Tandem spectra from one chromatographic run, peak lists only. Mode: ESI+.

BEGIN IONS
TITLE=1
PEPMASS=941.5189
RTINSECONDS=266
136.0729 38
169.1304 11
181.0940 24
197.1248 12
211.1406 13
231.1663 14
275.0981 11
292.1241 70
293.1276 11
421.1648 55
422.1674 12
441.2996 24
615.8608 12
617.2817 13
730.3635 17
730.9391 19
731.4407 16
825.9376 17
826.4396 16
882.4794 13
882.9798 14
941.5195 100
END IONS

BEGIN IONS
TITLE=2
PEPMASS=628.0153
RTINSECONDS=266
70.0640 12
86.0949 35
118.0836 9
136.0731 100
137.0762 8
169.1305 27
181.0937 53
183.1462 32
197.1247 20
211.1405 22
231.1661 34
258.1034 13
264.1301 11
275.0979 17
292.1238 72
293.1278 10
342.2332 17
343.1561 10
421.1642 34
422.1674 8
565.2960 12
593.2939 18
END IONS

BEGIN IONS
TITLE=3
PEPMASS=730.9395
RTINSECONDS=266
70.0643 8
86.0941 7
169.1302 100
170.1335 10
183.1465 17
197.1253 73
198.1274 8
211.1411 15
231.1649 22
310.2080 14
367.2307 10
441.3011 11
510.7929 25
511.2935 15
559.3167 22
559.8190 21
615.8591 25
616.3605 23
616.8631 10
672.3980 17
672.9022 15
730.9391 41
END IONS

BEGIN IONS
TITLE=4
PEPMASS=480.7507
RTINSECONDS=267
70.0639 7
86.0946 5
91.0537 6
119.0471 9
120.0783 7
127.0837 5
136.0732 100
137.0764 10
147.0403 6
155.0789 6
167.0793 5
169.1319 11
181.0942 40
292.1249 21
293.1267 7
338.1279 6
421.1642 9
436.7146 7
437.7213 6
457.7263 13
458.2260 9
466.2350 5
END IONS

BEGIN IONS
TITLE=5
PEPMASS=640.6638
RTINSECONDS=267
86.0945 5
119.0458 5
136.0732 100
137.0773 5
147.0412 6
169.1312 8
181.0942 26
197.1258 5
202.0841 4
275.0959 5
292.1234 17
595.3198 6
END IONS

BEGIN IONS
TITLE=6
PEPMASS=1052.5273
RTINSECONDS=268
217.1302 11
227.0988 24
245.1245 13
247.1395 8
316.1602 9
318.1766 10
326.1659 32
415.2279 9
471.2163 16
491.2425 100
492.2451 27
534.2986 9
562.2934 16
570.2823 19
735.3585 86
736.3618 39
737.3648 10
806.3945 25
807.3979 12
887.4508 16
888.4543 9
1052.5281 68
END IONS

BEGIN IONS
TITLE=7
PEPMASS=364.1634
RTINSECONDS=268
103.0524 17
120.0785 100
121.0806 9
222.0991 4
235.0886 4
285.1222 6
317.1344 5
326.1395 38
349.1436 6
END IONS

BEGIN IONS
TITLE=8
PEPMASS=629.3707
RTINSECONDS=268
70.0643 35
86.0952 49
110.0676 32
136.0728 100
169.1304 28
181.0931 42
183.1460 83
201.1185 26
211.1398 63
229.1150 22
231.1671 27
245.1841 21
265.1136 22
292.1246 52
293.1114 26
342.2321 65
343.1557 39
421.1653 22
456.2334 20
565.2988 33
593.2958 48
594.2966 29
END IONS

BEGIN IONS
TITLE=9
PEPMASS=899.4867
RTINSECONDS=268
136.0728 27
169.1306 37
183.1467 26
197.1252 37
211.1412 20
227.0974 11
273.1039 14
279.1293 100
280.1340 18
307.1237 93
308.1295 18
310.2073 20
342.2326 46
436.1640 46
437.1686 14
615.8589 13
632.2775 16
681.4053 47
681.9097 37
682.4086 22
745.3654 20
899.4857 56
END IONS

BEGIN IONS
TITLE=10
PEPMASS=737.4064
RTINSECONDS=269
70.0641 10
110.0692 12
183.1462 61
189.0840 13
211.1408 54
212.1433 8
217.0784 37
245.1826 18
251.1466 11
316.1451 12
342.2336 100
343.2370 20
445.1865 9
461.7273 11
510.2531 9
559.2266 10
566.7944 12
567.2963 8
607.3094 9
615.3199 23
615.8213 17
672.3092 13
END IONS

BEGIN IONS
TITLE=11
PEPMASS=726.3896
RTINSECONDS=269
150.0560 20
169.1305 33
197.1251 54
199.1045 41
227.0991 100
228.1013 14
249.1226 28
295.1852 14
296.1920 77
297.1951 14
326.1662 46
342.1760 29
367.2633 12
395.2601 39
427.2639 14
455.2587 32
475.2149 54
476.2181 15
492.3092 18
555.3190 12
583.3143 65
584.3170 23
END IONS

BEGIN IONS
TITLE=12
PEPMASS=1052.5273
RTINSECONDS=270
217.1301 13
227.1001 20
245.1252 21
316.1602 12
318.1750 9
326.1655 35
415.2294 11
471.2149 21
473.2307 9
491.2417 100
492.2432 29
562.2910 16
570.2848 23
571.2844 9
735.3581 81
736.3624 35
737.3582 10
806.3948 31
807.3922 14
887.4536 15
888.4467 9
1052.5248 61
END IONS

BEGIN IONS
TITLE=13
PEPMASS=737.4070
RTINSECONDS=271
70.0642 11
110.0687 12
171.0735 9
183.1465 70
184.1496 9
189.0845 16
211.1411 53
212.1444 8
217.0786 41
245.1821 23
251.1462 13
316.1456 13
342.2339 100
343.2367 19
461.7276 13
510.2538 10
559.2270 10
566.7943 12
607.3091 8
615.3196 19
615.8215 14
672.3093 14
END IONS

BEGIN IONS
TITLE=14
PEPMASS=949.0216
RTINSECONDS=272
136.0732 24
169.1311 27
197.1258 27
211.1410 20
231.1672 25
279.1299 81
307.1244 93
308.1277 15
310.2076 17
436.1647 56
441.3010 35
615.8611 22
632.2831 21
730.9415 37
731.4424 27
731.9446 15
745.3652 25
833.4409 18
833.9410 16
889.9815 16
890.4821 16
949.0215 100
END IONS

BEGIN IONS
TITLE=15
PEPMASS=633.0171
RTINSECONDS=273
70.0643 9
86.0951 29
116.0688 13
118.0843 7
136.0736 48
137.0778 7
169.1308 39
183.1478 9
197.1263 29
202.0819 12
227.0987 11
231.1668 35
273.1035 11
279.1298 100
280.1327 18
307.1245 68
308.1283 12
308.1563 7
310.2077 10
436.1636 30
510.7954 15
511.3013 8
END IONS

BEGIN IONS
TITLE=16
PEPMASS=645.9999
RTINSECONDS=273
86.0950 12
116.0686 13
119.0478 7
120.0777 6
136.0730 100
137.0778 13
159.0909 7
169.1309 10
202.0833 9
203.0930 5
227.0983 8
233.0583 6
234.1044 8
247.1031 7
279.1296 74
280.1295 14
307.1228 26
308.1283 9
358.1904 6
612.8251 6
643.8453 6
645.9999 6
END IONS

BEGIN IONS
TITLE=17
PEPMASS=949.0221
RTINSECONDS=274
136.0731 25
169.1310 29
183.1469 20
197.1256 34
211.1413 25
231.1672 26
279.1299 83
280.1347 15
307.1244 100
308.1294 14
310.2089 19
324.2241 15
436.1659 57
441.3009 35
615.8615 24
632.2807 20
730.9424 28
731.4420 29
745.3644 28
833.4394 15
833.9423 16
949.0219 77
END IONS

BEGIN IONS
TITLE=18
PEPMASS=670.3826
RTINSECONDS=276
70.0636 26
86.0952 35
132.0989 18
136.0728 100
169.1322 28
181.0949 28
183.1460 43
197.1263 23
199.1768 54
211.1406 26
227.1714 66
228.1733 13
230.1107 12
258.1038 19
292.1253 56
342.2334 21
390.2359 13
421.1642 35
518.2869 16
534.2470 13
647.3292 27
648.3354 13
END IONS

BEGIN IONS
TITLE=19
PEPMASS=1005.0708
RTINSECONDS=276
136.0735 36
181.0945 13
199.1766 28
211.1402 12
227.1718 48
258.1024 25
292.1245 42
342.2318 49
343.2357 11
390.2314 20
407.2596 16
421.1664 42
518.2910 25
534.2476 19
619.3322 14
647.3281 62
648.3301 21
681.4080 16
843.4485 11
956.5269 14
995.5854 15
1005.0690 100
END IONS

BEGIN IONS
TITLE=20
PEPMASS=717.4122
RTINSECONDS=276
70.0639 11
136.0746 11
169.1313 29
197.1252 54
199.1046 31
227.0998 100
228.1013 18
231.1655 23
242.1453 11
296.1919 80
326.1676 39
342.1770 32
395.2606 40
425.2608 17
427.2643 13
455.2590 23
457.2571 49
458.2590 16
472.2856 11
492.3067 11
583.3110 46
584.3154 23
END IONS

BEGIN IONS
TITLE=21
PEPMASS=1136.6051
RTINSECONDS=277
147.0738 8
245.1245 5
260.1559 9
296.1910 4
342.1757 9
427.2636 4
455.2589 12
504.2744 5
601.3246 100
602.3275 35
603.3293 7
638.3414 7
700.3904 6
887.9525 5
888.4529 5
1032.5945 9
1033.5919 6
END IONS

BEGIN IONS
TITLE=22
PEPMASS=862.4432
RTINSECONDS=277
86.0944 23
136.0730 100
137.0743 21
147.0737 21
183.1466 19
217.1307 87
226.1153 46
235.1394 98
236.1451 24
245.1242 53
263.1319 38
340.1569 68
342.1699 18
425.2455 22
453.2401 35
601.3242 54
602.3270 20
814.4185 20
835.9275 35
836.4297 38
836.9254 19
860.7693 21
END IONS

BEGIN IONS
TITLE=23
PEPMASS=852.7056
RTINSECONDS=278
70.0643 22
120.0789 31
130.0464 28
136.0736 40
147.0732 76
169.1305 33
197.1259 31
217.1277 32
235.1421 43
245.1231 37
260.1556 52
263.1367 34
296.1940 27
340.1596 32
342.1763 54
427.2632 23
453.2393 28
455.2586 40
537.2958 23
601.3239 100
602.3266 53
638.3385 23
END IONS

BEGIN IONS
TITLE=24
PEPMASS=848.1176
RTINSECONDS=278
183.1465 38
187.1412 95
188.1440 14
211.1408 39
215.1359 50
216.1396 7
245.1810 13
316.1838 11
342.2335 100
343.2369 26
413.1972 6
431.2078 16
502.2805 6
530.2722 8
552.3679 9
607.3111 6
674.3598 8
722.8839 7
809.3629 6
844.4703 10
844.9714 24
845.4742 12
END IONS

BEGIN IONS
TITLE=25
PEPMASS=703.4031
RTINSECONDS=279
70.0639 17
86.0950 62
118.0844 15
136.0729 100
169.1303 21
181.0936 30
183.1451 21
197.1248 17
199.1768 71
211.1402 16
227.1717 70
231.1665 70
258.1036 25
292.1241 66
390.2306 20
405.2082 16
407.2596 13
421.1640 42
518.2881 18
534.2452 15
647.3274 40
648.3306 17
END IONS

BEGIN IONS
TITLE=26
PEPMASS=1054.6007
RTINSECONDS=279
136.0726 17
199.1772 14
211.1404 9
227.1716 29
231.1660 9
258.1036 14
292.1239 31
390.2321 13
421.1648 28
441.2986 25
518.2881 20
534.2465 15
619.3321 11
647.3277 53
648.3299 18
843.4432 10
939.0213 11
939.5208 12
956.5276 14
995.5613 9
996.0598 10
1054.6002 100
END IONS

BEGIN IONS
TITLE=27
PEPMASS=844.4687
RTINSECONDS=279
110.0690 6
183.1457 35
187.1405 95
188.1438 11
211.1404 37
215.1353 46
216.1389 8
217.0783 6
245.1814 12
316.1805 9
342.2333 100
343.2361 20
413.1957 5
431.2056 15
502.2788 6
512.2578 6
530.2724 6
552.3651 8
607.3096 7
778.9252 7
779.4261 6
844.4686 17
END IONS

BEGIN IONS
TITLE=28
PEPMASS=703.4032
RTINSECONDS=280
70.0636 19
86.0946 76
118.0829 11
136.0727 100
169.1294 25
181.0943 31
183.1466 22
197.1242 13
199.1776 68
211.1395 18
227.1718 71
231.1663 63
258.1029 30
292.1237 58
293.1266 11
390.2301 23
405.2049 15
421.1636 37
518.2894 21
534.2438 14
647.3278 31
683.3857 13
END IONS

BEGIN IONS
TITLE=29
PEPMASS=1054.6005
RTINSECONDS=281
136.0727 31
199.1774 25
211.1411 17
227.1714 41
231.1667 14
258.1033 22
292.1245 41
390.2323 26
405.2060 13
421.1635 44
441.2998 38
518.2871 29
534.2463 25
619.3320 16
647.3273 74
648.3300 28
730.9373 12
843.4440 14
939.0198 14
939.5198 15
956.5250 16
1054.5996 100
END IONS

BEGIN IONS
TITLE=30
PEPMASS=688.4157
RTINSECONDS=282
70.0646 9
146.1138 7
169.1306 100
170.1351 15
183.1475 20
197.1260 68
211.1392 22
310.2057 13
353.2236 5
356.2483 9
367.2334 7
393.2209 6
461.2602 6
510.7962 11
511.2949 10
511.7971 5
559.3129 8
559.8200 9
560.3256 5
615.8645 11
616.3635 8
688.4147 25
END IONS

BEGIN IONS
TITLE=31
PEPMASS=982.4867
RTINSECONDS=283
120.0783 10
136.0736 7
195.1081 6
217.0786 6
217.1306 8
226.1155 6
235.1400 13
245.1257 10
263.1347 7
278.1440 5
296.1541 5
323.1660 9
326.1670 6
331.1565 22
340.1541 5
395.2230 6
428.2069 100
429.2119 19
475.2170 6
575.2728 8
583.3171 5
756.8883 4
END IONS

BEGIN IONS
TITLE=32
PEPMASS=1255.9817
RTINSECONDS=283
199.1047 9
227.0994 41
249.1230 8
326.1659 42
327.1704 7
342.1774 9
455.2570 16
475.2155 100
476.2169 22
477.2162 8
555.3185 7
583.3136 60
584.3177 18
603.2697 6
638.3362 7
781.8785 6
838.4183 13
838.9197 13
839.4249 8
1032.5922 12
1057.5216 24
1058.5237 12
END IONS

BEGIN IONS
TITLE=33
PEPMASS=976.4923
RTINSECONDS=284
136.0730 69
217.1300 68
226.1148 22
235.1402 100
245.1245 48
263.1349 51
340.1565 43
360.1855 25
453.2378 23
475.2162 36
578.2903 20
700.3483 31
700.8503 25
709.6899 34
710.0219 37
710.3552 26
756.8887 24
757.3904 19
888.4502 20
910.7064 24
910.9598 28
911.2087 19
END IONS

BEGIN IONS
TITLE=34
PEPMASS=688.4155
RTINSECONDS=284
70.0647 9
86.0949 13
110.0673 6
136.0723 8
146.1133 9
155.0800 8
169.1308 100
183.1457 17
197.1259 67
198.1259 7
211.1423 10
235.1455 7
310.2064 12
356.2477 15
367.2281 7
510.7984 16
511.2911 10
559.3173 12
559.8166 8
616.8602 7
683.3788 7
688.4105 21
END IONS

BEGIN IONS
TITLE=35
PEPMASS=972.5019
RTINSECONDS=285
136.0730 62
217.1297 76
226.1151 20
227.0984 30
235.1406 100
245.1244 50
263.1349 57
340.1573 47
409.2384 18
453.2403 25
475.2155 45
583.3142 19
638.3392 21
700.3476 29
700.8488 24
709.6867 27
710.0219 29
710.3577 21
756.8890 32
757.3911 21
887.9481 22
888.4545 21
END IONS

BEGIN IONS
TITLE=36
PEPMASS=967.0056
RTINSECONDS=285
197.1256 21
199.1042 24
217.1299 23
227.0993 70
235.1405 35
245.1245 26
249.1234 28
263.1351 26
296.1930 26
326.1658 48
340.1556 23
342.1761 35
409.2381 23
455.2568 39
475.2148 93
537.2944 21
583.3145 100
584.3178 35
638.3411 35
887.9517 22
888.4535 22
908.4727 24
END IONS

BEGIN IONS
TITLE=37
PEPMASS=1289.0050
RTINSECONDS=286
199.1045 7
227.0992 32
249.1229 7
326.1666 32
327.1695 6
342.1766 7
455.2589 14
475.2150 100
476.2177 24
477.2155 8
583.3147 57
584.3176 19
603.2709 8
638.3400 11
887.9521 14
888.4556 12
888.9555 7
1032.5922 12
1033.5936 7
1057.5214 27
1058.5240 16
1059.5253 6
END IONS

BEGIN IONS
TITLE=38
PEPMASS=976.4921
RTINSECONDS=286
136.0735 76
217.1300 89
226.1149 23
227.0981 23
235.1408 100
245.1251 47
263.1354 59
340.1562 54
360.1859 28
428.2072 35
453.2378 25
475.2159 35
700.3469 27
700.8499 27
709.6901 31
710.0225 31
710.3578 24
756.8893 28
757.3888 21
816.4229 19
910.7059 24
910.9573 28
END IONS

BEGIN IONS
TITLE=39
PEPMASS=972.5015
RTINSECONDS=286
136.0727 72
217.1309 74
226.1154 27
227.0999 33
235.1397 100
245.1250 47
263.1340 61
326.1659 23
340.1565 50
360.1842 20
453.2406 22
475.2142 44
578.2886 18
583.3148 26
638.3405 24
700.3490 27
700.8516 20
709.6849 22
710.0199 27
756.8904 26
888.4546 18
910.7047 18
END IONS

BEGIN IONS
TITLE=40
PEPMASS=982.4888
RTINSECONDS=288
120.0788 9
195.1116 5
212.1349 5
217.0776 5
217.1293 7
226.1152 8
227.0997 6
235.1418 8
245.1245 9
296.1537 7
323.1682 14
331.1556 17
332.1581 6
395.2219 7
428.2078 100
429.2099 21
442.2231 18
475.2169 5
526.2606 8
583.3133 7
673.3212 7
922.4424 7
END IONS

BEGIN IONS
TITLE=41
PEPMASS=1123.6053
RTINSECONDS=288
147.0743 6
245.1249 5
260.1563 9
296.1930 4
340.1567 11
342.1762 9
409.2373 4
453.2399 4
455.2594 11
504.2736 5
601.3247 100
602.3275 33
603.3297 7
638.3398 10
700.3933 7
867.9508 7
868.4514 7
871.4549 6
933.5229 5
1032.5940 18
1033.5947 11
END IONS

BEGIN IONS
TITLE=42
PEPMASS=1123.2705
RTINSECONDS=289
147.0738 7
245.1250 5
260.1562 9
296.1927 5
340.1569 11
342.1759 9
365.2138 4
409.2365 4
453.2379 5
455.2589 10
504.2742 5
601.3243 100
602.3275 35
603.3295 7
638.3392 10
700.3906 8
867.9504 6
868.4534 6
871.4576 6
933.5265 5
1032.5920 18
1033.5968 9
END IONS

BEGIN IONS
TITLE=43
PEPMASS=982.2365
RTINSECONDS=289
70.0637 6
120.0780 10
195.1098 7
212.1360 7
226.1134 10
245.1256 6
278.1469 6
295.1693 6
296.1581 7
323.1672 18
331.1548 23
345.1691 5
395.2228 10
428.2070 100
429.2101 24
442.2222 32
443.2257 6
526.2617 6
575.2731 6
583.3139 5
673.3303 6
922.4473 6
END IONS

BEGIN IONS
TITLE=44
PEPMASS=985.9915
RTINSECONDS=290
120.0790 22
195.1100 10
212.1367 9
217.0805 9
226.1152 15
245.1253 8
278.1448 9
296.1556 14
323.1680 26
331.1555 26
345.1703 19
367.2283 8
395.2234 19
428.2075 100
429.2103 25
442.2223 83
443.2263 20
526.2640 14
645.3296 8
673.3271 14
809.3642 12
922.4457 8
END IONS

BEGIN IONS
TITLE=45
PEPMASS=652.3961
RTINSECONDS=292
86.0954 17
120.0790 53
121.0810 5
136.0716 4
199.1783 5
227.1709 8
233.1612 97
234.1637 16
261.1554 100
262.1568 17
267.1479 4
279.1653 35
280.1675 6
293.2063 8
374.2411 20
375.2393 8
392.2479 5
521.3057 5
652.3942 5
END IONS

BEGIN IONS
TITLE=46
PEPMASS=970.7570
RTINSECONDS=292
136.0730 27
199.1048 31
217.1304 41
227.0989 70
235.1390 37
245.1225 34
249.1214 35
263.1351 30
296.1911 38
326.1650 74
340.1561 37
342.1771 38
455.2575 55
475.2158 84
476.2134 29
583.3125 100
584.3159 53
635.3311 35
653.3358 36
809.4053 25
887.9521 32
908.4749 31
END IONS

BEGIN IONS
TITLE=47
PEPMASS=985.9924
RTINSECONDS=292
120.0784 27
136.0728 13
195.1101 13
212.1360 14
217.1300 19
226.1158 21
235.1392 12
245.1247 17
296.1602 12
323.1655 28
331.1576 22
345.1696 26
367.2271 14
395.2235 24
428.2079 100
429.2087 19
442.2226 99
443.2244 35
526.2631 20
673.3275 14
809.3652 10
922.4421 13
END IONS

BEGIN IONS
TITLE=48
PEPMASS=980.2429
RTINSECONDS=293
136.0731 38
217.1298 48
226.1144 20
227.0999 18
235.1403 59
236.1433 14
245.1233 31
263.1344 31
323.1663 17
331.1562 28
340.1582 26
360.1846 16
395.2217 16
428.2073 100
429.2107 24
442.2214 39
475.2155 15
635.3305 12
700.3463 12
714.6882 18
715.0202 21
715.3542 17
END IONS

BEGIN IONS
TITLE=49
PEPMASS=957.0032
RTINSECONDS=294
199.1036 27
226.1153 31
227.0994 75
245.1245 27
249.1239 34
326.1667 48
340.1561 67
342.1763 29
365.2136 23
453.2401 37
455.2569 34
475.2155 97
476.2167 23
583.3133 100
584.3159 39
638.3402 45
809.4081 26
867.9501 26
868.4499 26
871.4579 25
908.4726 25
933.5233 28
END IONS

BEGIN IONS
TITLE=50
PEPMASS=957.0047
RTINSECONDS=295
199.1052 25
217.1298 22
226.1153 31
227.0993 75
245.1252 25
249.1226 27
326.1662 51
340.1560 71
342.1755 28
365.2123 27
453.2389 32
455.2577 36
475.2149 100
476.2172 24
583.3147 99
584.3185 35
638.3411 36
809.4058 23
834.4584 23
868.4520 22
871.4604 24
933.5234 25
END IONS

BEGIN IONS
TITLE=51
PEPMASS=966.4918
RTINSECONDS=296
136.0729 37
217.1300 53
226.1147 51
227.0986 69
235.1398 66
245.1235 57
263.1356 52
326.1644 57
337.2176 44
340.1564 100
342.1758 31
342.2334 31
360.1847 32
365.2122 48
425.2463 33
453.2395 41
475.2146 83
583.3159 49
609.3284 40
709.6902 39
710.0206 32
871.4568 27
END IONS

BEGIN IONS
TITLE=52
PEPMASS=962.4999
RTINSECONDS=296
169.1301 26
199.1043 27
217.1300 41
226.1153 50
227.0996 72
235.1399 40
245.1240 42
263.1338 35
326.1663 39
337.2213 26
340.1559 100
342.1754 28
360.1865 34
365.2115 38
453.2393 41
455.2574 40
475.2157 93
540.2559 27
583.3107 63
609.3303 35
638.3395 28
871.4554 31
END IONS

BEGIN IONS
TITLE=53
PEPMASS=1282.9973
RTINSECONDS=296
227.0983 29
263.1352 9
326.1659 26
340.1560 14
360.1864 8
365.2136 9
475.2146 100
476.2181 25
477.2142 8
583.3140 41
584.3186 12
638.3414 19
867.9482 11
868.4500 12
871.4562 10
1032.5920 10
1056.0448 21
1056.5470 20
1057.0513 13
1057.5253 25
1058.5265 13
1079.5042 8
END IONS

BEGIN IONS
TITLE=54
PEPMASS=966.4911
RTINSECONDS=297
136.0725 42
197.1248 25
199.1036 29
217.1304 69
226.1144 49
227.0985 78
235.1396 66
245.1248 55
263.1345 46
296.1920 24
326.1649 42
337.2181 51
340.1547 100
360.1875 36
365.2142 45
453.2363 44
455.2586 26
475.2140 79
583.3105 40
609.3301 25
638.3419 24
710.0210 30
END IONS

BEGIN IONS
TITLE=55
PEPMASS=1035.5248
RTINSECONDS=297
120.0790 24
187.1062 13
212.1344 16
226.1136 13
295.1311 14
296.1559 14
323.1671 52
392.1856 59
395.2231 21
410.1975 41
428.2075 47
429.2091 13
442.2254 18
491.2546 35
526.2622 19
543.3063 14
640.3542 100
641.3594 27
673.3271 17
809.3665 13
942.8108 12
943.1436 12
END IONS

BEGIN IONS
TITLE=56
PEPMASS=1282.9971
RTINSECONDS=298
217.1303 11
227.0999 28
245.1246 13
263.1343 12
326.1664 30
340.1582 13
360.1864 10
365.2152 11
455.2578 10
457.2583 15
475.2146 100
476.2181 25
583.3150 44
584.3149 13
638.3400 21
867.9494 12
868.4512 10
1056.0447 16
1056.5474 20
1057.0497 16
1057.5233 25
1058.5236 14
END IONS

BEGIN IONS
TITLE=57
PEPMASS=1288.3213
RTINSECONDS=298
217.1304 17
227.0990 28
235.1395 16
245.1242 16
263.1343 18
326.1648 33
337.2183 11
360.1874 24
365.2118 11
455.2580 13
457.2585 15
475.2141 100
476.2180 28
507.2525 12
583.3133 32
584.3160 11
638.3378 13
1057.5245 20
1058.5237 12
1200.6117 11
1200.9432 11
1288.3230 17
END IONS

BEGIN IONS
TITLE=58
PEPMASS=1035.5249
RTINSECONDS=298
120.0786 25
187.1045 13
212.1383 16
226.1145 14
278.1457 11
295.1359 16
296.1564 12
323.1661 49
392.1877 55
393.1881 12
395.2220 22
410.1986 40
428.2093 26
491.2519 35
509.2647 14
526.2615 20
543.3052 14
640.3567 100
641.3593 29
673.3270 13
922.4514 12
943.1404 12
END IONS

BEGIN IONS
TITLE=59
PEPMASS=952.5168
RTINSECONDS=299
199.1040 27
217.1303 34
226.1145 36
227.0990 89
296.1935 30
326.1664 64
337.2183 23
340.1551 84
342.1782 35
365.2116 27
453.2354 39
455.2590 45
457.2603 91
458.2619 29
583.3152 100
584.3209 45
609.3263 27
638.3344 40
809.4032 33
871.4542 27
908.4741 26
933.5204 30
END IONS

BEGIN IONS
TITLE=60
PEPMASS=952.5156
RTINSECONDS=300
197.1279 22
199.1052 21
217.1303 23
227.0995 76
231.1673 21
245.1257 29
263.1358 25
326.1656 48
340.1560 68
342.1767 34
360.1897 25
365.2141 31
453.2390 29
455.2553 31
457.2581 68
458.2639 23
583.3130 100
584.3152 37
609.3309 21
638.3400 32
871.4520 21
933.5200 23
END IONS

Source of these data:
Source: Mus musculus
Mass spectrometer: impact
Method: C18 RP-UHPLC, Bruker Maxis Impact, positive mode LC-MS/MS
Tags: GNPS, Metabolomics, mus musculus
Repository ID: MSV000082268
